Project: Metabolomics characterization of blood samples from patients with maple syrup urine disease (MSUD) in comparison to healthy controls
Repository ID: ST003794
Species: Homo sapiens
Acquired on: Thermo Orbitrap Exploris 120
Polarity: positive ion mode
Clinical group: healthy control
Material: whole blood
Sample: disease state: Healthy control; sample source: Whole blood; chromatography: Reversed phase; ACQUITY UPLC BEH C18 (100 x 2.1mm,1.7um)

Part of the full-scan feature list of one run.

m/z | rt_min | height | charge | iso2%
142.9620 | 0.05 | 2.1e5 | - | -
338.8965 | 0.05 | 1.1e5 | - | -
139.9634 | 0.06 | 4.0e5 | - | -
164.9481 | 0.06 | 6.1e5 | - | -
182.9618 | 0.06 | 2.7e5 | - | -
146.9376 | 0.06 | 2.6e5 | - | -
131.9744 | 0.06 | 1.7e5 | - | -
90.9479 | 0.06 | 1.2e5 | - | -
116.9475 | 0.06 | 1.1e5 | - | -
200.0005 | 0.06 | 1.1e5 | - | -
134.9580 | 0.06 | 1.0e5 | - | -
182.9851 | 0.07 | 1.3e6 | 1 | -
113.9639 | 0.07 | 5.9e5 | - | -
157.9739 | 0.07 | 2.6e5 | - | -
173.9848 | 0.07 | 9.5e4 | - | -
361.9125 | 0.07 | 1.2e5 | - | -
202.0777 | 0.09 | 1.4e6 | - | -
161.9696 | 0.11 | 9.7e5 | - | -
202.0777 | 0.12 | 1.4e6 | - | -
200.9724 | 0.19 | 1.4e6 | - | -
181.9508 | 0.25 | 7.5e5 | - | -
143.9591 | 0.25 | 6.1e5 | - | -
125.9612 | 0.25 | 2.2e5 | - | -
202.0777 | 0.25 | 1.4e6 | - | -
186.9562 | 0.25 | 1.1e6 | 1 | -
153.9560 | 0.25 | 9.9e5 | - | -
176.9719 | 0.25 | 8.6e5 | 1 | -
482.8112 | 0.25 | 6.9e5 | - | -
107.9507 | 0.25 | 2.1e5 | - | -
280.8678 | 0.25 | 1.7e5 | - | -
426.8212 | 0.25 | 1.6e5 | - | -
133.9502 | 0.25 | 1.1e5 | - | -
294.8838 | 0.25 | 1.0e5 | - | -
161.9696 | 0.25 | 1.1e6 | - | -
149.9611 | 0.25 | 1.1e5 | - | -
236.9387 | 0.25 | 9.5e4 | - | -
454.8162 | 0.27 | 5.1e5 | - | -
114.9717 | 0.27 | 2.0e5 | - | -
156.9661 | 0.28 | 1.6e5 | - | -
177.9562 | 0.28 | 4.1e5 | - | -
182.9618 | 0.29 | 2.0e5 | - | -
202.0777 | 0.30 | 1.4e6 | - | -
101.0963 | 0.30 | 5.1e5 | - | -
181.9508 | 0.31 | 7.5e5 | 1 | -
213.9227 | 0.31 | 3.6e5 | - | -
231.9332 | 0.31 | 2.2e5 | - | -
204.9668 | 0.31 | 1.8e5 | - | -
128.9509 | 0.31 | 1.1e5 | - | -
485.8118 | 0.31 | 9.8e4 | - | -
448.2906 | 0.34 | 2.2e5 | - | -
102.6171 | 0.37 | 1.2e5 | - | -
84.9599 | 0.38 | 1.2e6 | - | -
74.0965 | 0.38 | 1.1e6 | - | -
102.9705 | 0.38 | 8.6e5 | - | -
91.0575 | 0.38 | 1.0e5 | - | -
85.0887 | 0.38 | 1.3e6 | - | -
102.1154 | 0.38 | 1.2e6 | - | -
128.0192 | 0.38 | 8.8e5 | - | -
86.9927 | 0.38 | 4.6e5 | - | -
71.0728 | 0.38 | 2.2e5 | - | -
110.0089 | 0.39 | 1.2e6 | - | -
130.9653 | 0.39 | 1.1e6 | - | -
120.9810 | 0.39 | 8.3e5 | - | -
134.9959 | 0.39 | 3.8e5 | - | -
94.1037 | 0.39 | 1.2e5 | - | -
85.5904 | 0.39 | 1.1e5 | - | -
305.1482 | 0.39 | 1.8e5 | - | -
175.0312 | 0.39 | 1.1e5 | - | -
148.0271 | 0.39 | 3.4e5 | - | -
227.9446 | 0.39 | 1.6e5 | - | -
147.0138 | 0.40 | 5.3e5 | - | -
112.1123 | 0.40 | 3.2e5 | - | -
147.1623 | 0.40 | 1.9e5 | - | -
158.0372 | 0.40 | 1.3e5 | - | -
208.9548 | 0.40 | 1.0e5 | - | -
159.0138 | 0.40 | 3.7e5 | - | -
144.9921 | 0.40 | 3.6e5 | - | -
204.9285 | 0.40 | 2.6e5 | - | -
265.9032 | 0.40 | 2.4e5 | - | -
317.9006 | 0.40 | 2.1e5 | - | -
147.0327 | 0.40 | 1.2e5 | - | -
262.0066 | 0.40 | 9.8e4 | - | -
100.0245 | 0.41 | 2.8e5 | - | -
129.0147 | 0.41 | 1.9e5 | - | -
221.9846 | 0.41 | 1.8e5 | - | -
255.9390 | 0.41 | 1.7e5 | - | -
303.9368 | 0.41 | 1.5e5 | - | -
202.4689 | 0.41 | 1.4e5 | - | -
231.0349 | 0.41 | 1.4e5 | - | -
202.9772 | 0.41 | 1.3e5 | - | -
258.9725 | 0.41 | 1.2e5 | - | -
253.9317 | 0.41 | 1.2e5 | - | -
191.0226 | 0.41 | 1.1e5 | - | -
251.9235 | 0.41 | 1.1e5 | - | -
137.0296 | 0.41 | 1.0e5 | - | -
170.0411 | 0.41 | 9.8e4 | - | -
413.8706 | 0.41 | 9.8e4 | - | -
129.1388 | 0.41 | 9.3e5 | - | -
249.9257 | 0.41 | 7.6e5 | - | -
174.9914 | 0.41 | 3.9e5 | - | -
163.0026 | 0.41 | 3.0e5 | - | -
305.9698 | 0.41 | 2.8e5 | - | -
163.0277 | 0.41 | 2.3e5 | - | -
204.2201 | 0.41 | 1.9e5 | - | -
147.9897 | 0.41 | 1.9e5 | - | -
237.9084 | 0.41 | 1.7e5 | - | -
184.0281 | 0.41 | 1.6e5 | - | -
293.8981 | 0.41 | 1.5e5 | - | -
65.0728 | 0.41 | 1.4e5 | - | -
177.0070 | 0.41 | 1.4e5 | - | -
276.9478 | 0.41 | 1.2e5 | - | -
81.5206 | 0.42 | 1.2e6 | - | -
68.9821 | 0.42 | 1.0e6 | 1 | 18
147.0251 | 0.42 | 8.3e5 | - | -
261.0055 | 0.42 | 5.0e5 | - | -
182.9621 | 0.42 | 4.7e5 | - | -
234.1812 | 0.42 | 4.3e5 | - | -
259.0150 | 0.42 | 3.6e5 | - | -
173.0659 | 0.42 | 3.5e5 | - | -
79.5195 | 0.42 | 3.4e5 | - | -
250.9337 | 0.42 | 2.4e5 | - | -
169.0458 | 0.42 | 2.3e5 | - | -
382.9285 | 0.42 | 2.2e5 | - | -
163.0452 | 0.42 | 1.9e5 | - | -
189.0070 | 0.42 | 1.9e5 | - | -
129.0165 | 0.42 | 1.8e5 | - | -
67.5099 | 0.42 | 1.7e5 | - | -
304.9336 | 0.42 | 1.6e5 | - | -
191.0400 | 0.42 | 1.5e5 | - | -
88.5250 | 0.42 | 1.4e5 | - | -
273.9495 | 0.42 | 1.3e5 | - | -
471.2078 | 0.42 | 1.3e5 | - | -
514.8839 | 0.42 | 1.3e5 | - | -
263.9416 | 0.42 | 1.2e5 | - | -
263.0029 | 0.42 | 1.2e5 | - | -
276.9831 | 0.42 | 1.2e5 | - | -
258.9635 | 0.42 | 1.0e5 | - | -
192.9843 | 0.42 | 1.0e5 | - | -
110.5418 | 0.42 | 9.8e4 | - | -
171.9917 | 0.42 | 1.5e6 | - | -
99.5313 | 0.42 | 1.3e6 | - | -
198.9399 | 0.42 | 1.2e6 | 1 | 15
145.0347 | 0.42 | 1.2e6 | - | -
346.9085 | 0.42 | 1.2e6 | 1 | 17
147.0139 | 0.42 | 8.9e5 | 1 | 17
257.9772 | 0.42 | 7.7e5 | 1 | -
162.0074 | 0.42 | 7.3e5 | - | -
143.0016 | 0.42 | 6.7e5 | - | -
88.9527 | 0.42 | 6.1e5 | - | -
147.0503 | 0.42 | 5.9e5 | - | -
177.0244 | 0.42 | 5.8e5 | - | -
168.0506 | 0.42 | 5.5e5 | - | -
222.9787 | 0.42 | 5.4e5 | - | -
398.9057 | 0.42 | 5.0e5 | - | -
119.0191 | 0.42 | 5.0e5 | - | -
142.0350 | 0.42 | 4.7e5 | - | -
157.0150 | 0.42 | 4.5e5 | - | -
152.0360 | 0.42 | 4.1e5 | - | -
162.9914 | 0.42 | 3.5e5 | - | -
193.0020 | 0.42 | 3.3e5 | - | -
127.0242 | 0.42 | 3.1e5 | - | -
161.0121 | 0.42 | 3.1e5 | - | -
190.0023 | 0.42 | 3.0e5 | - | -
238.9541 | 0.42 | 2.8e5 | - | -
161.0295 | 0.42 | 2.8e5 | - | -
99.0337 | 0.42 | 2.7e5 | - | -
248.9006 | 0.42 | 2.6e5 | - | -
81.0143 | 0.42 | 2.5e5 | - | -
418.9135 | 0.42 | 2.5e5 | - | -
170.0663 | 0.42 | 2.5e5 | - | -
190.9887 | 0.42 | 2.4e5 | - | -
170.0298 | 0.42 | 2.4e5 | - | -
260.0102 | 0.42 | 2.4e5 | - | -
160.9931 | 0.42 | 2.3e5 | - | -
236.9211 | 0.42 | 2.1e5 | - | -
246.9786 | 0.42 | 2.0e5 | - | -
333.8780 | 0.42 | 1.9e5 | - | -
165.0356 | 0.42 | 1.8e5 | - | -
124.9739 | 0.42 | 1.8e5 | - | -
72.0807 | 0.42 | 1.7e5 | - | -
184.9601 | 0.42 | 1.7e5 | - | -
225.9867 | 0.42 | 1.6e5 | - | -
188.0403 | 0.42 | 1.6e5 | - | -
268.9481 | 0.42 | 1.6e5 | - | -
224.9898 | 0.42 | 1.5e5 | - | -
189.0608 | 0.42 | 1.5e5 | - | -
261.0306 | 0.42 | 1.4e5 | - | -
101.0086 | 0.42 | 1.3e5 | - | -
558.8568 | 0.42 | 1.3e5 | - | -
186.0611 | 0.42 | 1.2e5 | - | -
256.9819 | 0.42 | 1.1e5 | - | -
277.9206 | 0.42 | 1.0e5 | - | -
230.8900 | 0.42 | 1.0e5 | - | -
214.9175 | 0.43 | 1.5e6 | - | -
348.9415 | 0.43 | 1.3e6 | 1 | 28
330.9310 | 0.43 | 1.3e6 | 1 | 26
286.9585 | 0.43 | 1.1e6 | - | -
239.9666 | 0.43 | 1.0e6 | - | -
416.9165 | 0.43 | 9.1e5 | - | -
442.8783 | 0.43 | 8.9e5 | 1 | 28
